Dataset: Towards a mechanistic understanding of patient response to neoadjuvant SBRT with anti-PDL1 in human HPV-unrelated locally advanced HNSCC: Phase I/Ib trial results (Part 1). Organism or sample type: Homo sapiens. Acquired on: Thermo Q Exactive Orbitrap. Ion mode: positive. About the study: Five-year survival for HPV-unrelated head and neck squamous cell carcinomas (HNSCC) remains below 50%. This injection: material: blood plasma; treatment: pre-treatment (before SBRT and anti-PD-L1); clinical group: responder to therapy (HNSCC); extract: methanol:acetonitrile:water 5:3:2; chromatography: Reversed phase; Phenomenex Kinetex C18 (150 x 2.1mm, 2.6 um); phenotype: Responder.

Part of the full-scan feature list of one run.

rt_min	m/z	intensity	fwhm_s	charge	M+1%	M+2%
0.68	124.938	2.4e5	2	-	-	-
0.68	111.056	1.6e5	67	-	-	-
0.68	200.907	1.5e5	2	-	-	-
0.68	284.888	1.5e5	2	-	-	-
0.68	359.022	1.4e5	2	-	-	-
0.68	134.039	1.0e5	4	-	-	-
0.68	199.069	7.0e4	3	-	-	-
0.68	127.087	6.8e4	65	-	-	-
0.68	75.101	6.4e4	4	-	-	-
0.68	156.065	6.3e4	66	-	-	-
0.69	181.072	2.5e5	5	-	-	-
0.69	278.881	2.5e5	2	-	-	-
0.69	180.087	2.5e5	5	-	-	-
0.69	382.865	1.6e5	2	-	-	-
0.69	125.071	1.6e5	67	-	-	-
0.69	320.865	1.2e5	2	-	-	-
0.69	96.045	1.2e5	59	-	-	-
0.69	174.149	9.8e4	7	-	-	-
0.69	122.060	6.9e4	62	-	-	-
0.69	360.883	6.8e4	3	-	-	-
0.69	160.920	6.5e4	1	-	-	-
0.69	168.961	6.2e4	6	-	-	-
0.69	190.107	4.8e4	5	-	-	-
0.69	218.984	2.4e5	4	-	-	-
0.69	183.975	2.0e5	3	-	-	-
0.69	156.984	2.0e5	4	-	-	-
0.69	97.077	1.8e5	7	-	-	-
0.69	102.092	1.6e5	10	-	-	-
0.69	84.058	1.3e5	6	-	-	-
0.69	125.082	1.2e5	66	-	-	-
0.69	183.996	1.1e5	3	-	-	-
0.69	198.011	1.0e5	3	-	-	-
0.69	181.999	8.8e4	3	-	-	-
0.69	261.037	8.2e4	2	-	-	-
0.69	212.043	6.4e4	4	-	-	-
0.69	144.138	5.1e4	11	-	-	-
0.70	75.045	1.2e5	5	-	-	-
0.71	359.181	5.0e4	4	-	-	-
0.71	210.062	4.1e4	2	-	-	-
0.71	90.092	1.4e5	62	-	-	-
0.71	262.140	1.2e5	3	-	-	-
0.71	116.011	1.1e5	4	-	-	-
0.71	128.107	9.0e4	67	-	-	-
0.71	313.115	8.2e4	3	-	-	-
0.71	343.006	8.0e4	3	-	-	-
0.71	345.002	7.6e4	4	-	-	-
0.71	141.014	4.6e4	3	-	-	-
0.71	228.232	3.5e4	15	-	-	-
0.71	87.081	3.2e4	10	-	-	-
0.72	205.082	2.5e5	4	-	-	-
0.72	162.076	2.1e5	7	-	-	-
0.72	445.120	2.1e5	80	-	-	-
0.72	84.056	2.0e5	68	-	-	-
0.72	263.124	1.7e5	3	-	-	-
0.72	187.071	1.7e5	5	-	-	-
0.72	169.061	1.7e5	4	-	-	-
0.72	323.980	1.4e5	5	-	-	-
0.72	359.957	9.8e4	4	-	-	-
0.72	137.084	9.6e4	2	-	-	-
0.72	385.981	7.7e4	3	-	-	-
0.72	122.072	5.7e4	65	-	-	-
0.72	361.954	5.6e4	5	-	-	-
0.72	720.019	5.4e4	2	-	-	-
0.72	142.123	5.4e4	14	-	-	-
0.72	267.012	5.4e4	1	-	-	-
0.72	177.958	5.3e4	4	-	-	-
0.72	275.934	5.0e4	3	-	-	-
0.72	317.056	4.7e4	3	-	-	-
0.72	173.021	4.6e4	3	-	-	-
0.72	218.943	4.6e4	2	-	-	-
0.72	153.022	4.6e4	4	-	-	-
0.72	288.004	4.3e4	3	-	-	-
0.72	667.176	4.3e4	10	-	-	-
0.72	150.091	4.1e4	56	-	-	-
0.72	113.108	4.0e4	3	-	-	-
0.72	197.117	3.7e4	21	-	-	-
0.72	374.098	3.5e4	10	-	-	-
0.72	120.012	3.2e4	3	-	-	-
0.72	100.051	6.4e4	66	-	-	-
0.72	160.060	6.1e4	4	-	-	-
0.72	112.062	4.1e4	6	-	-	-
0.72	116.995	4.0e4	3	-	-	-
0.72	594.158	3.8e4	8	-	-	-
0.72	325.978	3.8e4	3	-	-	-
0.74	221.117	2.8e4	2	-	-	-
0.75	178.105	6.4e4	4	-	-	-
0.75	167.082	3.7e4	7	-	-	-
0.75	357.066	3.5e4	9	-	-	-
0.75	595.135	2.7e4	5	-	-	-
0.75	198.992	3.6e4	15	-	-	-
0.75	211.133	3.1e4	11	-	-	-
0.75	225.185	3.1e4	5	-	-	-
0.76	163.039	2.8e4	3	-	-	-
0.77	117.103	7.9e4	10	-	-	-
0.77	419.177	2.6e4	2	-	-	-
0.78	215.066	7.2e4	6	-	-	-
0.79	73.029	3.8e4	7	-	-	-
0.79	157.050	2.4e4	2	-	-	-
0.79	85.048	3.0e4	6	-	-	-
0.80	143.034	2.9e5	70	-	-	-
